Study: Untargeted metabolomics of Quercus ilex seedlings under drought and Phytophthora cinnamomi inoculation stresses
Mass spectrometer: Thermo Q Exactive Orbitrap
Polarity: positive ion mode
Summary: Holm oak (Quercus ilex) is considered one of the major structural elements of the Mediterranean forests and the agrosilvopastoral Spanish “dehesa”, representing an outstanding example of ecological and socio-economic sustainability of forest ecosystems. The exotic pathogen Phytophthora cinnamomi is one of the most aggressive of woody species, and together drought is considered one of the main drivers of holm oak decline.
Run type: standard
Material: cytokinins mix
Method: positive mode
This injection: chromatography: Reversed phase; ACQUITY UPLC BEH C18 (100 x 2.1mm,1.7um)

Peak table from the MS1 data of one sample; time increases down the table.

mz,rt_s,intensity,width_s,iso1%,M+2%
414.2690,537,2.0e5,12,-,-
316.2116,537,1.5e5,13,-,-
213.0729,537,1.3e5,11,-,-
94.0650,537,1.3e5,15,-,-
362.8749,537,1.1e5,5,-,-
96.9624,538,1.6e5,16,-,-
136.1120,538,1.4e5,8,-,-
228.9782,538,1.4e5,5,-,-
207.1380,539,2.6e5,68,-,-
171.9901,539,1.8e5,16,-,-
218.9559,539,1.7e5,120,-,-
283.1876,540,2.2e5,5,-,-
165.9845,540,1.7e5,16,-,-
150.0756,540,1.5e5,15,-,-
249.1822,540,1.3e6,4,-,-
331.1875,540,9.3e5,4,-,-
299.1615,540,6.4e5,3,-,-
309.2054,540,5.4e5,4,-,-
129.0907,540,1.4e5,7,-,-
209.1535,541,3.0e5,9,-,-
139.0744,541,1.4e5,8,-,-
86.9555,541,1.3e5,10,-,-
149.0057,542,7.8e5,88,-,-
127.0153,542,3.0e5,264,-,-
143.0700,542,1.8e5,8,-,-
193.0555,542,1.4e5,5,-,-
106.9997,542,1.4e5,9,-,-
151.0961,542,1.3e5,6,-,-
334.2349,543,2.3e5,5,-,-
201.0367,543,1.8e5,51,-,-
136.0731,543,1.7e5,40,-,-
181.1584,543,1.4e5,6,-,-
297.2417,543,1.4e5,7,-,-
152.0083,544,3.4e5,222,-,-
199.0573,544,2.2e5,108,-,-
193.1586,544,2.2e5,14,-,-
87.0439,544,1.5e5,6,-,-
267.1201,544,1.4e5,6,-,-
113.0230,544,1.3e5,10,-,-
225.1457,544,1.0e6,4,-,-
221.1505,544,3.0e5,11,-,-
169.0494,544,1.6e5,9,-,-
214.9887,544,1.5e5,13,-,-
247.0119,544,1.4e5,19,-,-
131.9907,544,1.4e5,13,-,-
249.1822,545,1.4e6,3,-,-
452.8696,545,7.9e5,2,-,-
313.2349,545,1.8e5,16,-,-
271.1513,545,1.5e5,6,-,-
168.9956,545,1.5e5,11,-,-
188.0914,545,1.4e5,8,-,-
106.9635,545,1.3e5,13,-,-
134.9803,546,2.0e5,196,-,-
109.0641,546,1.7e5,16,-,-
178.9806,546,1.6e5,169,-,-
241.1770,547,8.1e5,4,-,-
116.9818,547,7.9e5,35,-,-
185.1534,547,1.2e5,7,-,-
281.1720,548,2.3e5,4,-,-
217.0468,548,1.5e5,16,-,-
197.1536,548,1.4e5,7,-,-
120.1016,548,1.4e5,26,-,-
292.2244,548,3.8e5,6,-,-
216.9555,548,2.2e5,96,-,-
225.1818,548,2.2e5,13,-,-
94.0650,548,1.7e5,14,-,-
207.0987,548,1.5e5,6,-,-
204.9568,548,1.3e5,9,-,-
166.0642,548,1.3e5,12,-,-
267.1563,549,1.1e6,4,-,-
251.1976,549,3.8e5,26,-,-
142.1589,549,2.9e5,4,-,-
178.9997,549,2.2e5,99,-,-
147.0843,549,2.0e5,370,-,-
325.1983,549,1.8e5,11,-,-
346.9573,549,1.5e5,14,-,-
159.0637,549,1.5e5,14,-,-
133.0396,550,1.5e5,19,-,-
269.1720,551,5.8e5,4,-,-
209.1537,551,2.1e5,21,-,-
113.0707,551,1.4e5,6,-,-
219.0258,551,1.3e5,7,-,-
195.1226,551,1.3e5,6,-,-
257.1510,552,6.1e5,3,-,-
265.1770,552,3.6e5,12,-,-
223.0633,552,2.5e5,18,-,-
270.9101,552,1.7e5,44,-,-
331.1876,552,1.4e6,4,-,-
337.0745,552,1.2e6,9,-,-
291.1949,552,3.9e5,3,-,-
115.0386,552,2.3e5,44,-,-
109.0640,552,1.8e5,16,-,-
152.9690,552,1.6e5,73,-,-
143.0691,552,1.6e5,14,-,-
188.9782,552,1.6e5,9,-,-
187.1326,552,1.3e5,6,-,-
267.1927,553,4.0e5,64,-,-
263.1977,553,2.3e5,31,-,-
149.0342,553,1.7e5,6,-,-
169.0468,553,1.6e5,27,-,-
216.0556,553,1.6e5,7,-,-
299.1614,554,1.0e6,3,-,-
277.1793,554,6.1e5,5,-,-
336.2503,554,3.4e5,5,-,-
261.1458,554,3.2e5,3,-,-
152.0080,554,2.9e5,11,-,-
136.1119,554,1.6e5,15,-,-
160.9598,554,1.5e5,8,-,-
285.2033,555,4.9e5,4,-,-
143.0357,555,3.3e5,36,-,-
133.0395,555,1.6e5,5,-,-
269.1356,556,1.7e5,17,-,-
143.0696,556,1.7e5,9,-,-
154.0471,556,1.6e5,7,-,-
261.1246,557,1.2e6,2,-,-
249.1844,557,8.5e5,4,-,-
271.1664,557,4.7e5,3,-,-
327.2503,557,2.6e5,19,-,-
167.9825,557,2.3e5,140,-,-
239.1975,557,2.0e5,14,-,-
121.1010,557,1.5e5,12,-,-
79.0210,557,1.4e5,11,-,-
130.0174,557,1.4e5,6,-,-
119.0853,558,9.2e5,4,-,-
116.9816,558,8.7e5,17,-,-
259.1900,558,5.0e5,3,-,-
152.0081,558,3.1e5,15,-,-
133.0291,558,2.0e5,22,-,-
185.0778,558,1.7e5,82,-,-
325.2347,558,1.7e5,23,-,-
255.1199,558,1.7e5,54,-,-
181.0004,558,1.6e5,14,-,-
150.0177,558,1.4e5,17,-,-
193.1309,558,1.4e5,7,-,-
204.9568,558,1.4e5,7,-,-
455.2396,559,1.3e6,3,-,-
371.2763,559,2.5e5,9,-,-
415.3024,559,2.2e5,19,-,-
106.9997,559,1.5e5,9,-,-
150.0756,559,1.4e5,5,-,-
219.1740,560,1.3e6,4,-,-
269.2083,560,1.1e6,4,-,-
283.2240,560,3.6e5,22,-,-
119.9820,560,3.5e5,330,-,-
459.3287,560,2.1e5,10,-,-
128.0704,560,1.6e5,43,-,-
160.9896,561,1.6e5,8,-,-
216.9108,561,1.5e5,5,-,-
159.0623,561,1.4e5,8,-,-
336.2504,561,7.5e5,3,-,-
191.0852,561,5.6e5,3,-,-
171.0259,561,2.2e5,210,-,-
414.2691,561,1.9e5,27,-,-
183.1740,561,1.8e5,28,-,-
133.0394,561,1.6e5,9,-,-
221.1507,562,1.3e6,3,-,-
253.2133,562,4.8e5,4,-,-
209.0781,562,1.8e5,51,-,-
278.9226,562,1.6e5,24,-,-
297.2033,562,1.6e5,7,-,-
155.0289,562,1.5e5,7,-,-
367.2449,563,7.4e5,6,-,-
242.2838,563,7.3e5,3,-,-
399.2711,563,7.0e5,4,-,-
113.0958,563,5.0e5,153,-,-
335.2187,563,3.9e5,7,-,-
262.9156,563,1.6e5,40,-,-
403.1906,563,1.6e5,16,-,-
273.1457,564,7.0e5,3,-,-
195.1017,564,6.7e5,4,-,-
116.9892,564,5.8e5,21,-,-
161.0958,564,5.4e5,9,-,-
365.1353,564,2.5e5,3,-,-
177.0909,564,2.3e5,47,-,-
146.9119,564,1.7e5,49,-,-
346.9571,564,1.6e5,11,-,-
213.0729,564,1.5e5,11,-,-
190.0003,564,1.4e5,8,-,-
116.9900,565,7.5e5,68,-,-
281.2084,565,6.0e5,10,-,-
283.1876,565,4.1e5,6,-,-
157.0465,565,1.7e5,26,-,-
171.9890,565,1.6e5,10,-,-
227.2001,565,3.0e5,53,-,-
207.1741,565,2.9e5,13,-,-
255.1927,565,2.6e5,10,-,-
201.0729,565,2.1e5,96,-,-
233.1464,565,2.0e5,40,-,-
143.0696,565,1.6e5,4,-,-
193.0830,565,1.4e5,10,-,-
139.0727,565,1.3e5,5,-,-
187.1326,565,1.2e5,4,-,-
350.2537,566,6.2e5,30,-,-
201.0884,566,3.8e5,3,-,-
237.1820,566,2.7e5,31,-,-
150.0756,566,1.8e5,5,-,-
193.0555,566,1.7e5,18,-,-
351.0902,566,1.5e5,7,-,-
269.1357,567,1.4e5,8,-,-
267.1716,568,1.1e6,3,-,-
214.2526,568,2.8e5,10,-,-
165.9876,568,2.6e5,87,-,-
199.0936,568,2.4e5,69,-,-
143.0696,568,1.9e5,4,-,-
118.9671,568,1.5e5,14,-,-
207.0986,568,1.4e5,6,-,-
295.1878,569,2.8e5,6,-,-
295.2244,569,2.1e5,51,-,-
134.9803,569,1.7e5,6,-,-
300.9040,569,1.6e5,21,-,-
373.2057,569,1.5e5,17,-,-
155.0535,569,2.4e5,109,-,-
127.0476,569,1.8e5,32,-,-
109.0645,569,1.8e5,10,-,-
291.2292,570,7.5e5,3,-,-
265.2134,570,3.1e5,5,-,-
459.3287,570,2.1e5,3,-,-
141.0543,570,1.8e5,7,-,-
203.1833,570,1.8e5,24,-,-
231.0111,570,1.7e5,7,-,-
121.9824,570,1.6e5,20,-,-
193.1309,570,1.5e5,8,-,-
148.9972,570,1.5e5,8,-,-
183.0622,571,2.1e5,65,-,-
271.1512,571,1.7e5,6,-,-
344.1852,572,1.3e6,3,-,-
291.1926,572,2.8e5,5,-,-
164.1278,572,1.6e5,7,-,-
349.2703,573,3.9e5,6,-,-
143.0368,573,2.5e5,6,-,-
86.9555,573,1.6e5,15,-,-
259.1900,573,1.4e6,3,-,-
337.2345,573,1.4e6,3,-,-
116.9900,573,7.2e5,10,-,-
217.1432,573,3.4e5,7,-,-
153.0544,573,1.9e5,26,-,-
151.0961,573,1.5e5,25,-,-
288.2532,574,1.4e6,3,-,-
347.1332,574,1.2e6,3,-,-
93.0545,574,1.2e6,266,-,-
75.2840,574,1.1e6,4,-,-
379.1598,574,1.0e6,2,-,-
381.0836,574,9.4e5,4,-,-
479.2605,574,8.8e5,4,-,-
437.1150,574,7.1e5,3,-,-
195.0652,574,7.0e5,6,-,-
352.2479,574,7.0e5,4,-,-
340.2113,574,5.7e5,6,-,-
381.1210,574,4.3e5,3,-,-
383.0784,574,3.8e5,3,-,-
155.0290,574,2.3e5,14,-,-
213.1847,574,2.3e5,43,-,-
235.0095,574,1.9e5,49,-,-
112.9996,574,1.8e5,6,-,-
141.0500,574,1.6e5,10,-,-
218.9938,575,2.5e5,325,-,-
341.2663,575,2.3e5,17,-,-
116.9479,575,2.0e5,93,-,-
109.0631,575,1.9e5,6,-,-
225.0906,576,6.3e5,3,-,-
339.2497,576,5.3e5,6,-,-
195.1740,576,4.1e5,6,-,-
368.8917,576,1.8e5,7,-,-
229.1407,576,1.6e5,9,-,-
119.9816,577,3.6e5,9,-,-
385.2917,577,2.1e5,5,-,-
161.9855,577,2.3e5,118,-,-
119.0602,577,2.1e5,25,-,-
267.1566,577,1.9e5,38,-,-
295.1666,578,9.4e5,3,-,-
273.1843,578,6.2e5,5,-,-
361.2216,578,5.6e5,2,-,-
135.0802,578,2.6e5,3,-,-
217.0318,578,1.7e5,4,-,-
71.9880,579,1.9e5,44,-,-
231.0112,579,1.9e5,9,-,-
116.9815,580,8.0e5,26,-,-
293.1721,580,6.9e5,6,-,-
251.1618,580,1.9e5,5,-,-
285.2421,581,7.0e5,3,-,-
271.2262,581,4.0e5,4,-,-
96.9624,581,1.9e5,12,-,-
134.9803,581,1.7e5,5,-,-
181.0011,581,1.6e5,9,-,-
130.9650,581,8.0e5,111,-,-
109.0634,581,1.9e5,23,-,-
269.1357,581,1.8e5,7,-,-
163.0598,581,1.7e5,12,-,-
124.0755,581,1.5e5,6,-,-
111.0803,582,1.8e5,16,-,-
326.3777,584,1.1e6,3,-,-
352.2816,584,7.7e5,5,-,-
116.9898,584,6.9e5,26,-,-
343.1307,584,2.8e5,4,-,-
237.1819,584,2.2e5,21,-,-
193.0832,584,1.8e5,5,-,-
296.2581,585,1.1e6,4,-,-
365.3521,585,5.6e5,3,-,-
309.2398,585,1.8e5,8,-,-
235.1664,585,1.3e6,5,-,-
119.9817,585,2.9e5,6,-,-
133.9725,585,2.5e5,174,-,-
201.0367,585,2.3e5,42,-,-
106.9995,585,2.0e5,11,-,-
430.8622,585,1.6e5,13,-,-
89.9608,586,3.2e5,227,-,-
183.0623,586,2.1e5,9,-,-
123.1166,586,1.9e5,11,-,-
153.0544,586,1.8e5,17,-,-
298.9149,586,1.8e5,57,-,-
377.2656,587,8.0e5,5,-,-
280.2631,587,7.5e5,3,-,-
345.2394,587,4.4e5,4,-,-
279.2292,587,4.3e5,24,-,-
198.0970,587,2.1e5,18,-,-
411.0931,588,1.3e6,4,29,-
139.1116,588,8.5e5,4,-,-
310.2370,588,7.3e5,2,-,-
121.1010,588,4.4e5,3,-,-
171.1376,588,4.2e5,6,-,-
255.2316,588,3.6e5,11,-,-
251.1976,588,3.1e5,34,-,-
235.0095,588,2.3e5,41,-,-
153.1272,588,2.0e5,17,-,-
163.0751,588,1.9e5,14,-,-
134.9804,588,1.5e5,5,-,-
325.2348,588,1.5e5,11,-,-
255.1928,589,3.6e5,5,-,-
349.2343,589,2.6e5,25,-,-
97.1010,589,1.9e5,14,-,-
151.1115,589,1.7e5,10,-,-
152.0081,589,3.4e5,30,-,-
107.0701,589,2.3e5,120,-,-
217.0467,589,1.9e5,20,-,-
109.0646,589,1.9e5,9,-,-
120.9589,589,1.9e5,17,-,-
291.1928,589,1.8e5,7,-,-
166.0641,589,1.8e5,18,-,-
116.0704,589,1.6e5,6,-,-
216.9555,590,1.5e5,9,-,-
368.8918,590,1.5e5,10,-,-
304.2479,591,1.0e6,5,-,-
111.1166,591,9.8e5,3,-,-
367.2450,591,1.9e5,4,-,-
97.0283,591,1.8e5,5,-,-
120.1017,591,1.7e5,18,-,-
112.9996,591,1.6e5,14,-,-
291.2292,592,4.2e5,6,-,-
138.0912,592,2.0e5,14,-,-
180.9999,592,1.7e5,8,-,-
228.9781,592,1.7e5,5,-,-
293.1740,593,7.5e5,4,-,-
162.9068,593,4.1e5,169,-,-
393.2606,593,3.9e5,12,-,-
180.0863,593,2.1e5,8,-,-
113.0594,593,2.0e5,25,-,-
139.0727,593,1.6e5,17,-,-
182.9850,593,1.5e5,6,-,-
194.0071,593,1.5e5,8,-,-
304.9323,593,2.5e5,122,-,-
234.9578,593,1.9e5,13,-,-
127.0752,593,1.7e5,6,-,-
401.2868,594,1.4e6,2,-,-
116.9901,594,8.5e5,18,-,-
355.3677,594,8.2e5,3,-,-
427.3026,594,3.3e5,7,-,-
133.0395,594,2.3e5,11,-,-
156.0417,594,2.1e5,43,-,-
159.9671,594,1.9e5,10,-,-
262.9158,594,1.8e5,20,-,-
136.9309,594,1.6e5,5,-,-
445.3129,595,9.8e5,2,-,-
317.2081,595,7.8e5,4,-,-
287.2214,595,6.8e5,3,-,-
297.2034,595,5.6e5,4,-,-
395.2762,595,5.4e5,5,-,-
171.0259,595,2.2e5,15,-,-
176.9825,595,2.1e5,22,-,-
265.1770,595,1.8e5,11,-,-
297.2783,595,1.7e5,10,-,-
403.2322,596,7.7e5,3,-,-
489.3389,596,6.7e5,2,-,-
305.2082,596,3.6e5,8,-,-
119.9817,597,3.1e5,6,-,-
213.0730,597,1.9e5,4,-,-
155.1063,597,1.7e5,15,-,-
88.9682,597,1.5e5,5,-,-
361.2342,597,7.5e5,3,-,-
281.2460,597,2.3e5,30,-,-
241.2159,597,2.2e5,19,-,-
94.0649,597,2.0e5,6,-,-
174.0758,597,1.9e5,12,-,-
393.3078,598,1.2e6,3,-,-
371.3261,598,1.0e6,3,-,-
367.3678,598,6.7e5,6,-,-
351.2501,598,3.6e5,26,-,-
339.2499,598,3.5e5,13,-,-
186.0451,598,2.4e5,48,-,-
311.1258,599,9.6e5,3,-,-
449.2866,599,8.3e5,2,-,-
